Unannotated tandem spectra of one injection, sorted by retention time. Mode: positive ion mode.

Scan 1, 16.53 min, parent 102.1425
60.084 100
60.048 98
74.099 44
58.068 19

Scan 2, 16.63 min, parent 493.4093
435.270 100
435.264 69
435.243 31
435.279 31
493.408 31
102.127 28

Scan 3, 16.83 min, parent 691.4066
691.410 100
413.264 79
413.258 69
413.276 59
413.270 54
691.399 50
301.139 44
301.144 40
413.253 34
301.129 20
413.244 20
413.284 20

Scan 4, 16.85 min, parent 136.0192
136.023 100
91.054 10
74.065 5
76.961 5
88.023 5
90.068 5
91.982 5
93.063 5
95.045 5
97.991 5
106.066 5
107.926 5
109.013 5
109.062 5
118.096 5
119.056 5
119.087 5

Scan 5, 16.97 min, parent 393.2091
393.204 100
149.023 18
150.026 13
167.038 9
169.038 9

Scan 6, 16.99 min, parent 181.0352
122.967 100
139.998 100
122.971 74
140.003 74
139.993 62
122.975 50
163.995 50

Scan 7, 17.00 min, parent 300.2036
283.173 100
283.183 72
283.169 64
300.203 55
283.178 50
283.164 23
133.084 14
133.096 9
177.108 9
242.043 9
242.058 9
281.931 9
283.209 9

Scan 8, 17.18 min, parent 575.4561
575.461 100
575.448 55
59.061 22
59.065 22

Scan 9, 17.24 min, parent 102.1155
60.084 100
60.048 99
74.098 54
58.067 27

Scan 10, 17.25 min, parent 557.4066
557.414 100
557.407 64
548.894 18

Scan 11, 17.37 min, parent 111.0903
111.091 100
111.087 50
69.071 11
83.063 11
55.058 5
68.046 5
68.057 5
69.045 5
69.078 5
70.065 5
70.101 5
82.995 5
83.057 5
96.073 5

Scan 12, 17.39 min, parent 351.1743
351.173 100
268.995 67
179.029 33
269.035 33
186.992 25

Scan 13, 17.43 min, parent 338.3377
59.063 100
59.067 100
338.342 100
338.335 77
60.064 34
303.300 22
321.314 22
321.081 11
321.151 11

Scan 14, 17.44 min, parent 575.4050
575.410 100
575.397 92
59.068 19

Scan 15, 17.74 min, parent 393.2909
393.288 100
149.023 55
393.297 55
167.032 45
149.017 34
59.068 22
150.023 22
151.027 22

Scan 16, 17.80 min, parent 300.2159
283.169 100
283.176 96
133.086 22
283.188 17
242.045 13
89.057 9
182.030 9
195.125 9
282.283 9
283.266 9

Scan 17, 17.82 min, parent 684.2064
684.184 100
684.191 91
684.206 79
684.199 73
684.213 61
684.572 40
684.173 35
684.565 35
684.236 23
684.542 23
684.018 15
684.535 15
684.413 11
684.140 9
684.365 9
684.324 6

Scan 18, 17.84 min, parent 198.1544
198.158 100
198.154 84
156.074 65
139.121 54
114.032 27
157.025 27

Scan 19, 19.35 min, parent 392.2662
149.021 100
149.028 100
150.025 100
150.030 100
392.266 100
149.017 77
113.138 58
280.157 58
167.029 38
168.038 38
262.150 38

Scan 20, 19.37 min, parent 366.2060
88.112 100
88.116 59
279.096 13
366.202 13
204.936 9
280.928 9
324.194 9

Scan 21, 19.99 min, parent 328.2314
328.233 100
252.001 48
279.226 48
283.187 48
311.255 48
98.985 32
127.090 32
174.993 32
250.999 32

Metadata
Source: Homo sapiens
Preparation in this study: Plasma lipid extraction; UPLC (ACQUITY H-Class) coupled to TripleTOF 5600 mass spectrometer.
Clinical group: healthy control
Material: plasma
Data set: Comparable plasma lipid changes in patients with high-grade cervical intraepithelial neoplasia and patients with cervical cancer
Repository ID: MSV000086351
